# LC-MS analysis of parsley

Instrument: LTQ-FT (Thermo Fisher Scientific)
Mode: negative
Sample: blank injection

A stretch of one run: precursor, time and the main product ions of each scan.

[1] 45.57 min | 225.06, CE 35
Product m/z,Relative intensity
151.12,13
180.92,35
207.05,1000
209.04,44

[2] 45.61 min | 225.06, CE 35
Product m/z,Relative intensity
181.03,30
207.02,1000
209.08,55

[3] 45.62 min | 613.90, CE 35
Product m/z,Relative intensity
290.38,175
359.12,208
397.73,531
400.97,195
454.24,535
509.68,466
524.30,178
542.37,235
567.71,1000
570.80,225
576.82,557
577.63,687
578.39,340
590.69,728
591.46,583
595.94,383
604.74,159

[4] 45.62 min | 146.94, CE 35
Product m/z,Relative intensity
102.82,1000
118.98,20

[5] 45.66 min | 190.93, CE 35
Product m/z,Relative intensity
102.89,11
146.84,1000

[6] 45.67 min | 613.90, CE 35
Product m/z,Relative intensity
276.80,446
320.95,244
436.32,269
467.86,574
481.63,311
488.79,734
523.59,959
534.32,244
549.90,870
554.67,609
567.72,243
595.63,1000
598.37,402
605.50,585

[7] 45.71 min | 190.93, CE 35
Product m/z,Relative intensity
146.87,1000

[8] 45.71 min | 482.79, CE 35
Product m/z,Relative intensity
190.74,101
262.80,83
333.93,55
336.81,1000
403.31,89
410.86,118
420.28,238
423.18,118
424.68,68
435.93,280
437.30,359
438.60,198
439.33,76
441.51,112
450.01,92
454.91,135
462.39,74
464.92,218

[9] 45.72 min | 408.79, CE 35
Product m/z,Relative intensity
152.87,31
259.33,36
283.17,27
285.24,61
295.30,53
314.28,30
317.41,53
319.23,73
321.03,50
334.90,180
346.76,45
351.00,38
352.71,62
361.97,261
362.80,108
364.76,1000
379.98,31
390.75,134

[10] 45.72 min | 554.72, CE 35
Product m/z,Relative intensity
408.87,875
456.15,213
462.84,191
465.17,359
466.31,109
469.77,299
480.74,937
498.30,686
508.90,511
510.13,289
511.24,351
518.28,239
523.73,346
531.70,1000
533.95,239
534.76,146
536.72,471
545.65,87

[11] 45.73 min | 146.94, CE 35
Product m/z,Relative intensity
102.93,1000
105.86,14

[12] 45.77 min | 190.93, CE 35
Product m/z,Relative intensity
146.94,1000
163.00,14

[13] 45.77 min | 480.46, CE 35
Product m/z,Relative intensity
188.95,160
281.16,136
286.77,183
291.08,81
334.92,357
355.38,155
365.11,117
389.08,135
392.00,135
407.59,292
418.60,119
420.21,129
434.69,372
436.89,535
461.94,130
463.03,1000
465.84,97
470.98,130

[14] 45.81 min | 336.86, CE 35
Product m/z,Relative intensity
146.97,211
189.21,18
190.95,1000
250.18,10
259.55,15
262.65,88
269.26,14
277.13,19
290.20,27
290.97,82
292.76,894
293.83,11
295.29,16
315.99,15
318.04,12
319.03,23

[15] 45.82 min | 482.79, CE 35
Product m/z,Relative intensity
186.13,42
297.06,22
336.90,1000
338.99,27
353.09,44
392.65,62
408.80,58
413.31,28
414.95,45
421.89,33
426.87,20
436.34,150
437.24,73
438.99,190
459.23,101
463.22,33
465.29,30
467.78,39

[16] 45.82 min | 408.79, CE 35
Product m/z,Relative intensity
218.74,28
255.14,32
278.93,23
306.14,26
319.13,33
340.79,61
344.57,37
345.21,23
348.43,37
362.50,220
363.30,51
364.81,1000
370.80,30
386.04,41
388.09,20
389.45,27
390.22,22
391.36,62

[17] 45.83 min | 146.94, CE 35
Product m/z,Relative intensity
101.04,11
102.83,1000

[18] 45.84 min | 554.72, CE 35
Product m/z,Relative intensity
387.29,30
409.09,115
445.93,208
464.60,97
466.89,78
468.18,35
480.63,1000
491.10,115
498.31,124
506.34,51
509.01,69
509.75,39
510.35,81
510.98,95
534.89,43
535.95,93
536.92,142
546.00,71

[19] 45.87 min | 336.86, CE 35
Product m/z,Relative intensity
100.93,22
146.89,75
183.04,21
190.92,747
247.09,17
251.17,76
262.91,117
269.05,81
277.15,16
280.52,41
290.65,41
291.26,44
292.82,1000
308.52,30
318.75,162
319.53,11
323.64,48
337.22,32

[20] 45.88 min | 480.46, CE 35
Product m/z,Relative intensity
219.09,144
220.00,130
281.12,156
334.76,370
336.98,360
345.21,189
390.93,303
405.79,156
406.89,302
409.25,165
423.71,515
433.91,462
435.14,391
436.40,1000
437.26,284
445.28,153
461.94,899
463.49,432

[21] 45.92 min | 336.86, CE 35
Product m/z,Relative intensity
102.83,31
147.01,37
150.05,56
190.95,925
247.03,23
249.35,52
261.11,24
274.00,29
290.03,34
291.16,197
292.97,1000
297.04,35
300.16,95
309.06,109
317.22,40
318.44,107
319.08,120
321.27,24

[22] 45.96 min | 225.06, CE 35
Product m/z,Relative intensity
179.08,13
180.99,22
207.06,1000
209.02,43

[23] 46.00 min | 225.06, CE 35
Product m/z,Relative intensity
181.02,34
207.09,1000
209.07,61

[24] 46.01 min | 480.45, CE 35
Product m/z,Relative intensity
281.23,434
334.91,256
361.11,385
364.76,114
388.51,114
392.40,253
409.05,114
412.90,289
422.01,289
433.80,264
436.79,191
443.95,246
445.31,310
457.65,1000
461.59,362
462.27,334
464.99,133
472.44,218

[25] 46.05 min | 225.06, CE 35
Product m/z,Relative intensity
178.97,17
180.96,26
206.98,1000
208.92,24

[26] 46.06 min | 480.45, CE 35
Product m/z,Relative intensity
268.23,270
374.11,220
378.21,313
391.82,601
393.27,292
394.11,230
401.47,256
416.45,283
423.23,243
434.22,393
435.43,160
436.41,231
437.06,1000
444.20,202
453.96,355
462.11,283
463.27,274
470.72,322

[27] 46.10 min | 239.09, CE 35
Product m/z,Relative intensity
94.85,84
165.06,88
167.02,60
177.17,52
193.02,356
195.00,1000
197.14,64
211.14,437
213.00,44
221.06,555
223.08,741
224.05,130

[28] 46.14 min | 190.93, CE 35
Product m/z,Relative intensity
146.96,1000

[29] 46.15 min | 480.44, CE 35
Product m/z,Relative intensity
169.22,206
219.09,307
315.39,472
325.17,245
330.02,227
375.34,172
382.96,185
396.94,185
409.25,237
412.05,767
433.95,337
435.16,286
436.06,1000
437.14,215
451.59,255
453.89,171
461.85,254
471.29,349

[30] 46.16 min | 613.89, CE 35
Product m/z,Relative intensity
196.03,256
375.47,424
466.24,377
468.64,180
511.17,468
530.97,742
539.98,226
542.15,394
545.88,194
568.16,635
570.67,195
578.41,317
590.34,482
593.85,790
594.83,1000
595.55,718
596.31,469
604.78,500

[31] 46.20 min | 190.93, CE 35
Product m/z,Relative intensity
102.99,11
144.26,13
146.87,1000
171.27,12
173.21,17

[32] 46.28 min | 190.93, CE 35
Product m/z,Relative intensity
146.94,1000
170.90,24
172.14,16
173.06,14

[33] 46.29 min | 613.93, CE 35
Product m/z,Relative intensity
189.18,186
398.82,205
425.05,374
426.50,280
456.72,205
467.91,233
494.29,311
521.81,252
546.07,1000
551.23,142
554.17,438
567.90,563
569.16,505
590.82,311
604.38,526

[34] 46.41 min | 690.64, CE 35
Product m/z,Relative intensity
432.97,248
471.11,230
540.21,375
542.39,151
563.12,165
603.11,179
606.85,305
616.69,330
622.13,916
626.04,426
629.36,510
643.24,736
644.85,137
645.98,1000
646.63,608
672.68,404
681.66,402

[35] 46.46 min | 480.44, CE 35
Product m/z,Relative intensity
281.12,135
291.01,94
313.22,127
332.00,236
334.95,144
390.78,110
409.97,219
434.12,861
435.45,262
436.94,367
444.23,153
445.07,274
447.88,295
450.18,158
459.90,110
461.72,560
463.13,313
480.55,1000

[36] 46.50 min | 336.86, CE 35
Product m/z,Relative intensity
147.06,92
148.88,14
182.92,30
191.00,1000
223.05,14
236.00,14
251.04,16
262.93,51
275.38,12
288.04,24
289.99,55
291.29,55
292.92,783
309.30,29
318.24,64
319.30,55
321.15,45
336.98,25

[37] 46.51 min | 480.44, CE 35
Product m/z,Relative intensity
311.98,187
314.20,196
334.90,1000
337.09,147
366.99,313
379.28,166
391.96,244
411.80,439
434.17,469
435.18,217
436.54,811
437.16,263
444.99,315
448.26,265
451.91,485
461.73,705
463.22,141
470.71,147

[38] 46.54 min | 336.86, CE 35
Product m/z,Relative intensity
146.48,120
147.12,68
190.92,788
191.90,24
195.90,28
257.24,39
262.96,87
269.16,31
278.86,47
290.00,48
291.07,210
293.02,1000
294.51,52
301.35,89
316.15,173
318.75,180
319.51,34
321.28,102

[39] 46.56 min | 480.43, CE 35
Product m/z,Relative intensity
334.97,265
357.37,160
390.09,185
405.89,217
406.90,436
408.04,254
412.19,267
431.77,217
432.64,280
433.93,883
434.90,225
436.07,257
438.00,210
444.34,292
452.42,251
461.47,261
462.53,1000
463.46,250

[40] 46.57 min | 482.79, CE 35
Product m/z,Relative intensity
189.15,230
191.00,228
271.13,228
320.92,475
336.77,874
394.24,1000
396.93,260
408.88,276
437.05,960
438.81,714
446.30,811
453.38,308
460.51,447
462.15,229
463.92,236
465.49,471
474.33,695
482.52,426

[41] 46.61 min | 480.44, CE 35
Product m/z,Relative intensity
231.99,246
263.03,171
268.85,182
290.04,218
321.24,297
334.97,1000
336.80,181
380.26,219
392.73,172
406.98,229
407.86,230
420.26,267
433.90,888
435.36,673
436.91,836
457.66,513
461.88,744
463.00,576

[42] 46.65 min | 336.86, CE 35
Product m/z,Relative intensity
146.97,173
190.89,1000
206.55,11
262.95,109
290.37,24
291.10,54
292.82,810
293.82,10
302.22,11
317.13,27
318.95,72
321.23,21

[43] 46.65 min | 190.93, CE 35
Product m/z,Relative intensity
102.95,11
146.89,1000

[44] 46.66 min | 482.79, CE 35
Product m/z,Relative intensity
190.94,42
255.03,27
282.69,27
292.89,52
295.00,45
304.06,25
336.85,1000
367.14,26
393.12,103
418.55,26
426.76,26
435.94,54
436.83,58
438.11,72
438.93,123
447.20,49
460.75,43
464.88,153

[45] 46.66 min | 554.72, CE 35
Product m/z,Relative intensity
215.22,11
224.83,12
364.63,31
408.09,26
408.82,395
411.05,19
436.89,11
439.12,11
464.93,16
480.68,1000
485.90,12
492.63,35
498.16,172
498.85,51
508.05,103
508.96,87
510.73,13
535.73,15

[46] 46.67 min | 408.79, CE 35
Product m/z,Relative intensity
320.84,17
334.79,73
340.93,15
352.84,14
362.07,13
363.27,25
364.74,1000

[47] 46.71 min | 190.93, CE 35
Product m/z,Relative intensity
146.88,1000

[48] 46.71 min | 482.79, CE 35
Product m/z,Relative intensity
292.81,59
321.19,39
336.90,1000
346.96,54
353.15,40
356.01,46
394.63,65
396.22,35
408.67,83
417.19,38
421.17,56
437.05,238
438.67,180
439.44,62
445.13,95
459.47,40
460.45,73
465.32,44

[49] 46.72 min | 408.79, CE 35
Product m/z,Relative intensity
275.21,107
293.07,49
320.88,63
334.74,131
338.10,23
341.00,67
343.44,19
349.14,26
352.81,45
361.77,32
363.03,184
364.33,470
364.94,1000
365.78,16
371.74,28
388.75,54
390.51,88
393.22,53

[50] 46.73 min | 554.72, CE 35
Product m/z,Relative intensity
183.18,20
408.78,434
420.09,18
424.95,59
475.00,27
480.12,78
480.77,1000
483.27,95
486.24,56
491.53,33
498.64,158
507.97,100
510.29,133
511.04,148
531.31,77
535.34,42
537.21,65
544.59,22

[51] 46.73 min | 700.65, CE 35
Product m/z,Relative intensity
497.45,158
554.92,1000
556.89,132
578.96,289
612.45,358
632.97,706
645.26,234
653.37,383
654.34,325
654.97,435
655.92,455
657.45,378
668.41,350
670.31,168
682.46,182
698.72,111
700.51,176

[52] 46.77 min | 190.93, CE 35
Product m/z,Relative intensity
146.85,1000

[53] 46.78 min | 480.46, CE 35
Product m/z,Relative intensity
238.97,114
281.24,364
288.19,163
291.21,243
322.78,114
334.60,508
365.89,163
376.25,152
384.09,209
405.67,214
406.85,159
418.84,138
422.62,350
435.41,1000
436.72,262
461.02,292
472.77,236
478.89,212

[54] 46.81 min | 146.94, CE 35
Product m/z,Relative intensity
59.01,13
61.96,16
102.96,1000
118.91,28
129.19,29

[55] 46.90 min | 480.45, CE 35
Product m/z,Relative intensity
240.79,162
267.29,225
287.55,220
326.71,193
370.13,154
378.15,190
399.91,125
406.94,155
423.86,606
434.64,874
435.25,449
436.84,656
438.17,186
443.47,178
461.85,1000
462.81,154
463.44,202
471.42,387

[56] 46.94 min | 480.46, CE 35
Product m/z,Relative intensity
334.93,286
336.68,265
396.10,161
406.64,115
409.11,127
417.45,97
421.26,126
424.32,278
430.32,111
434.25,1000
435.33,251
436.21,156
437.06,224
441.45,180
444.15,200
451.15,98
461.84,558
463.09,114

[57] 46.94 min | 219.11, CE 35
Product m/z,Relative intensity
175.00,122
190.86,14
201.16,1000
201.87,15
203.35,11
204.10,34

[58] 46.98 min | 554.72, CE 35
Product m/z,Relative intensity
364.89,45
408.84,341
410.85,20
464.79,20
465.46,11
480.75,1000
492.76,23
497.75,69
498.57,235
507.90,20
509.04,34
510.56,90
522.01,15
526.67,19
535.95,16
538.65,11

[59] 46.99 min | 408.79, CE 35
Product m/z,Relative intensity
263.13,12
320.86,16
334.81,52
340.70,14
352.91,15
362.23,13
362.97,34
364.81,1000

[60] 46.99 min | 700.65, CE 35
Product m/z,Relative intensity
408.74,16
480.76,16
510.79,17
552.80,27
554.61,1000
556.76,26
609.61,51
610.50,28
613.02,15
626.49,24
642.53,29
653.74,25
654.48,24
655.15,19
657.04,33
677.51,45
681.04,19
682.76,16

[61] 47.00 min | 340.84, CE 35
Product m/z,Relative intensity
148.80,13
194.89,31
250.97,32
278.56,12
279.20,15
281.13,10
294.87,455
296.29,229
296.91,1000
312.83,169
320.74,13
321.99,38
322.92,419
325.95,15
341.01,56

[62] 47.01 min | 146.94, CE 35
Product m/z,Relative intensity
102.84,1000

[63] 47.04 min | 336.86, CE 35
Product m/z,Relative intensity
146.89,131
190.95,1000
262.92,84
290.71,22
292.80,620
318.99,28

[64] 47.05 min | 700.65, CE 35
Product m/z,Relative intensity
408.70,68
480.88,38
498.58,12
553.49,33
554.72,1000
555.49,27
592.00,15
606.69,31
609.61,23
610.81,32
612.05,34
626.52,20
629.72,12
639.41,12
654.10,77
654.83,40
657.47,13
681.29,35

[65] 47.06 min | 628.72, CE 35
Product m/z,Relative intensity
293.00,116
336.67,603
382.14,134
420.90,249
462.92,138
482.54,1000
538.21,180
544.70,124
554.86,544
564.78,169
572.05,116
582.91,203
584.22,183
592.15,144
599.31,138
607.09,138
610.72,336
611.36,210

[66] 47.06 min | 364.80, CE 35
Product m/z,Relative intensity
251.06,47
267.30,68
277.18,70
280.17,43
291.99,94
307.33,64
319.00,351
320.43,113
321.14,203
323.36,30
328.15,36
329.16,34
334.73,1000
337.17,46
344.23,28
347.17,271
349.42,66
352.83,213

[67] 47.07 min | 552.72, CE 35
Product m/z,Relative intensity
343.62,64
406.83,438
423.48,75
452.07,93
456.46,53
466.45,128
467.15,107
478.74,1000
492.12,48
496.13,257
504.94,69
505.98,170
507.26,485
508.35,110
509.26,157
529.73,48
534.84,224
538.90,175

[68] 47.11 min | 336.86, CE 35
Product m/z,Relative intensity
146.99,103
190.91,1000
206.93,16
262.49,54
263.11,89
269.43,22
276.19,18
290.21,52
291.23,63
292.80,775
295.21,63
295.97,18
314.60,17
316.23,48
318.46,69
319.25,47
321.03,58
336.99,30

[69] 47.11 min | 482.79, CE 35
Product m/z,Relative intensity
191.12,58
244.95,64
257.13,71
292.63,52
316.13,68
336.87,1000
359.10,58
382.10,51
392.95,220
398.69,66
408.85,123
436.18,151
437.23,308
438.88,69
462.94,132
464.51,203
466.36,51
473.54,165

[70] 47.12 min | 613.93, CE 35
Product m/z,Relative intensity
259.97,353
268.22,450
423.05,1000
458.40,501
465.31,719
467.00,184
514.00,672
545.94,792
552.74,269
554.52,566
560.34,354
565.73,583
567.78,974
568.71,473
582.71,163

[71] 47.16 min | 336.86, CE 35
Product m/z,Relative intensity
102.96,18
146.96,159
190.98,791
241.32,18
243.16,27
250.22,19
262.92,53
276.16,68
290.38,21
291.17,165
292.82,1000
293.94,37
294.96,15
300.68,15
304.98,43
317.15,16
319.14,154
336.88,26

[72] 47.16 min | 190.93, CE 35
Product m/z,Relative intensity
146.87,1000
173.09,21

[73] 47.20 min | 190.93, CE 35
Product m/z,Relative intensity
102.91,30
146.83,1000
149.04,13
173.03,34
176.38,19

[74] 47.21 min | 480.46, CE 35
Product m/z,Relative intensity
281.22,107
287.17,73
325.09,312
330.43,98
335.23,130
413.11,128
421.10,131
430.16,323
433.79,687
434.70,156
435.81,1000
438.22,97
444.31,281
458.94,123
461.18,114
462.03,564
463.11,867
470.62,181
